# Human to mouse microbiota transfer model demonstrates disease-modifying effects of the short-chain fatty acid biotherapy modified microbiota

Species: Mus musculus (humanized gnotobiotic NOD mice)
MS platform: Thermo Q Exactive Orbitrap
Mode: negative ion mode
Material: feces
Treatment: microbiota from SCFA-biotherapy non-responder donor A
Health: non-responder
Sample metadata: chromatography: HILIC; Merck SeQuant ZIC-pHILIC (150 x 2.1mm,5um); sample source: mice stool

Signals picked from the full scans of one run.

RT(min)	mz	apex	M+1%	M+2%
11.18	149.072	4.7e6	10	-
11.22	139.007	7.8e6	4	4
11.23	247.119	5.7e6	12	-
11.23	309.107	3.0e6	-	-
11.26	158.046	2.1e7	7	1
11.26	187.098	5.5e6	-	-
11.29	319.082	2.5e6	13	-
11.31	289.093	8.2e6	-	-
11.32	272.077	3.8e6	13	-
11.35	179.056	9.0e6	-	-
11.35	148.044	4.1e6	-	-
11.47	217.072	8.1e6	-	-
11.47	221.067	4.1e6	9	-
11.56	124.991	3.8e6	-	-
11.56	173.057	2.5e6	7	-
11.66	182.046	6.1e6	10	-
11.66	215.056	4.4e6	-	-
11.66	253.035	2.6e6	14	-
11.67	205.072	6.8e6	9	-
11.81	274.141	3.1e6	12	-
11.81	318.083	2.9e6	-	-
11.88	177.040	3.1e6	7	-
11.91	121.051	2.6e6	-	-
11.93	187.036	2.5e6	11	-
11.96	181.051	3.5e7	-	-
11.96	137.061	2.8e7	9	-
11.96	203.033	3.5e6	-	-
12.00	214.072	4.1e6	-	-
12.00	182.054	3.4e6	-	-
12.14	255.135	6.6e6	15	-
12.16	301.104	6.0e6	14	-
12.19	149.045	7.5e7	6	1
12.19	388.063	2.9e6	-	-
12.22	197.012	1.3e7	6	-
12.25	294.084	8.5e6	-	-
12.26	387.060	2.0e7	-	-
12.28	275.077	2.9e6	-	-
12.32	105.019	8.6e6	4	-
12.32	215.056	3.6e6	11	-
12.35	254.067	1.2e7	12	-
12.35	116.072	8.2e6	7	-
12.41	290.088	8.4e7	13	-
12.41	263.056	4.3e6	17	-
12.43	200.056	4.1e6	-	-
12.43	128.035	2.5e6	-	-
12.57	227.023	5.7e7	7	4
12.57	292.104	2.0e7	-	-
12.58	222.039	5.1e6	12	-
12.61	367.124	7.8e6	-	-
12.61	293.108	2.7e6	-	-
12.63	303.120	2.7e6	-	-
12.63	314.086	2.6e6	22	-
12.67	114.056	1.4e7	7	-
12.67	426.126	6.0e6	21	-
12.67	359.157	4.5e6	21	5
12.69	271.130	4.6e6	13	-
12.75	184.968	4.6e6	-	-
12.76	100.986	1.3e7	-	-
12.76	135.030	9.5e6	-	-
12.76	172.062	6.3e6	10	-
12.76	188.939	6.3e6	-	-
12.76	166.957	4.3e6	-	-
12.76	228.932	3.7e6	-	-
12.76	178.072	2.9e6	-	-
12.79	122.968	5.8e6	-	-
12.82	205.035	1.4e7	8	-
12.82	144.975	5.7e6	-	-
12.82	262.093	3.9e6	-	-
12.88	162.960	4.1e6	-	-
12.96	326.100	3.5e6	16	-
13.02	180.067	1.0e7	13	-
13.02	321.049	5.9e6	-	-
13.11	179.056	1.1e7	6	2
13.11	274.105	4.8e6	-	-
13.19	389.076	3.8e6	18	6
13.19	312.095	3.0e6	16	-
13.29	165.040	3.0e7	6	1
13.32	313.140	4.0e6	14	-
13.35	308.099	4.3e6	-	-
13.41	247.082	3.7e6	9	-
13.43	426.126	4.5e6	20	-
13.46	323.099	4.3e6	-	-
13.60	275.125	5.2e6	14	-
13.61	340.151	7.8e6	17	-
13.63	138.020	7.8e6	7	-
13.64	221.067	2.5e6	-	-
13.70	174.041	8.0e6	7	-
13.72	182.997	3.8e6	6	5
13.78	191.020	3.9e6	8	-
13.92	154.062	5.3e6	-	-
13.92	305.135	4.0e6	14	-
14.09	254.067	1.7e7	12	2
14.09	305.088	7.2e6	14	-
14.24	289.141	5.5e6	13	-
14.36	218.067	2.5e6	9	-
14.38	196.028	8.4e6	6	5
14.38	203.067	2.5e6	-	-
14.42	299.136	3.7e6	-	-
14.44	257.067	1.5e7	-	-
14.44	188.056	8.3e6	-	-
14.44	130.051	3.3e6	6	-
14.50	444.137	1.1e7	-	-
14.56	215.033	5.7e6	7	32
14.56	165.019	2.6e6	-	-
14.59	154.062	3.6e6	-	-
14.63	193.035	3.9e6	6	-
14.71	227.115	6.8e6	-	-
14.77	195.051	5.4e6	6	3
14.82	287.077	6.0e6	13	-
14.86	215.056	4.2e6	10	-
14.88	146.046	6.4e7	6	1
14.88	128.035	3.8e6	7	-
14.88	168.028	3.2e6	7	-
14.92	306.050	2.7e6	-	-
14.98	177.040	7.9e6	7	2
14.98	174.041	7.7e6	6	-
14.98	262.057	3.4e6	10	-
15.00	124.040	2.7e6	8	-
15.04	186.041	1.6e7	8	1
15.06	240.051	6.1e7	11	2
15.06	145.062	7.9e6	7	-
15.07	341.109	3.4e6	16	-
15.07	89.024	2.9e6	-	-
15.09	217.036	6.3e6	9	-
15.09	226.036	4.5e6	11	-
15.10	113.024	2.7e6	-	-
15.12	179.056	8.4e6	7	-
15.12	260.125	2.9e6	14	-
15.18	318.130	3.5e7	14	2
15.23	374.168	2.5e6	-	-
15.24	253.119	6.9e6	15	-
15.26	132.030	2.4e7	5	1
15.26	299.136	3.6e6	13	-
15.27	137.041	2.8e6	-	-
15.35	116.072	1.2e7	6	-
15.39	174.088	7.9e6	7	-
15.47	147.030	1.6e7	7	1
15.47	214.049	4.6e6	-	-
15.61	335.146	4.3e6	15	3
15.67	117.019	2.5e7	5	-
15.68	211.025	1.6e7	-	-
15.76	271.046	9.5e6	12	-
15.82	305.088	2.8e6	13	3
15.87	174.088	8.6e6	6	-
15.88	131.083	3.8e6	5	-
16.23	161.045	5.2e6	-	-
16.43	103.004	3.0e7	4	1
16.46	260.125	2.9e6	12	-
16.68	133.014	1.4e7	5	1
16.68	236.861	4.3e6	-	-
16.72	139.975	6.1e6	5	-
16.72	198.905	3.7e6	3	-
16.72	95.986	3.6e6	-	-
16.78	160.949	1.6e7	3	2
16.80	116.959	2.0e7	1	8
16.81	503.161	3.7e6	-	-
16.83	217.119	6.1e6	10	-
17.09	355.103	3.9e6	16	10
17.10	317.146	3.5e7	14	2
17.13	665.214	3.8e6	27	9
17.47	307.151	9.8e6	14	2
17.69	203.104	7.9e6	9	1
17.71	233.114	2.7e6	10	-
18.25	335.157	3.2e6	15	-
18.74	191.020	4.0e6	7	2
18.79	96.960	9.7e6	-	-
19.04	138.971	2.0e7	2	5
21.02	445.241	3.9e6	21	4
21.54	317.146	8.8e6	13	3
21.62	90.971	3.6e6	-	-
22.19	145.098	8.8e6	6	-
23.48	173.104	2.1e7	7	-
26.35	90.971	4.0e6	-	-
27.17	256.919	2.8e6	-	-
27.18	94.980	3.0e7	0	4
27.34	166.054	6.7e6	6	-
27.47	225.161	1.1e7	14	-
27.47	283.264	8.0e6	21	3
27.49	451.328	1.6e7	27	5
27.49	514.325	1.2e7	27	5
27.51	255.233	2.2e7	18	2
27.51	513.329	1.0e7	-	-
27.51	739.497	7.3e6	-	-
27.51	677.496	6.1e6	-	-
27.51	487.305	3.1e6	-	-
27.58	227.201	1.0e7	16	2
27.61	678.499	2.6e6	26	-
27.63	740.498	3.5e6	-	-
30.52	106.041	3.2e6	6	-
